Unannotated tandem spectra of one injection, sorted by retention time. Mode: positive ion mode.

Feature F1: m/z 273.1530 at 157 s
strong (>30%): 213.137 255.150
medium (5-30%): 86.116 94.077 94.903 103.077 125.101 131.067 132.070 133.076 145.077 159.089 183.094 184.098 185.103 197.112 205.099 214.991 215.120 215.163 256.158 257.162

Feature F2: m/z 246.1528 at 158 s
strong (>30%): 201.140 229.134
medium (5-30%): 131.061 132.069 133.072 145.075 146.079 158.091 171.090 173.107 230.138
weak (<5%): 80.108 119.024 144.155 147.072 172.099 201.101 231.141

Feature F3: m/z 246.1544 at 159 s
strong (>30%): 131.062 132.071 145.075 201.140 229.135 246.157
medium (5-30%): 45.910 97.065 111.040 119.060 132.095 133.074 150.920 172.099 183.103 191.080 199.125 201.104 202.149 208.997 211.101 230.138

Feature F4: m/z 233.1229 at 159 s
strong (>30%): 132.069 187.123 215.121
medium (5-30%): 103.995 104.051 131.062 133.075 145.078 146.079 158.082 159.059 159.090 170.084 172.098 173.106 185.106 188.127 189.095 201.113 214.114 231.117 233.126

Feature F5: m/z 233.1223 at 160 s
strong (>30%): 131.062 132.070 187.123 215.119
medium (5-30%): 82.934 121.061 136.144 137.106 145.075 148.065 159.056 162.090 168.791 171.099 172.098 173.105 174.111 188.129 197.084 197.104 214.821 233.126

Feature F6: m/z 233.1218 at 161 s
strong (>30%): 131.059 187.125 215.119
medium (5-30%): 104.048 114.840 119.057 120.066 132.067 133.072 134.075 145.079 157.073 159.092 171.091 175.124 175.154 176.116 176.137 182.864 188.130 204.153 215.151

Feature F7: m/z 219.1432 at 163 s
strong (>30%): 131.061 132.069 145.077 201.140
medium (5-30%): 104.973 107.062 118.905 120.068 132.013 133.074 137.111 146.082 147.093 159.091 160.107 169.078 171.087 173.106 175.149 185.926 202.141 217.130

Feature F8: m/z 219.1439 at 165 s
strong (>30%): 131.059 131.074 132.068 145.079 201.138
medium (5-30%): 58.975 92.048 98.971 104.052 109.077 114.878 119.061 134.087 146.077 155.062 156.069 157.069 159.094 173.133 189.148 190.114 202.143

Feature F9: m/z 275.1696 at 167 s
strong (>30%): 131.059 132.068 133.076 183.092 257.164
medium (5-30%): 61.968 134.072 159.093 169.078 191.089 196.103 199.124 211.121 213.144 217.138 220.109 229.137 231.154 239.156 245.133 258.174 273.165

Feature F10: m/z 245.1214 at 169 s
strong (>30%): 131.062 132.068 199.123 227.122 228.119
medium (5-30%): 109.064 133.073 134.085 144.071 145.075 156.074 157.080 170.086 171.052 175.088 184.106 185.103 186.115 197.109 209.124 216.097 229.142

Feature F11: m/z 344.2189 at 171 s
strong (>30%): 133.086 177.114 327.200
medium (5-30%): 53.084 91.064 105.036 107.072 131.071 133.117 134.088 135.096 145.075 149.103 151.099 151.125 164.086 178.115 195.127 221.136 239.149 284.179 309.187

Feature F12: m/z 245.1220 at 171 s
strong (>30%): 131.059 132.069 185.108 227.120
medium (5-30%): 133.095 145.076 156.072 157.073 169.077 169.133 170.080 171.091 172.095 182.203 199.087 199.124 200.120 201.135 209.116 228.123 229.123 243.154

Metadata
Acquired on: impact
Extract: C18 solid-phase filter
Material: sea surface water
Method: injection 20 uL
Title: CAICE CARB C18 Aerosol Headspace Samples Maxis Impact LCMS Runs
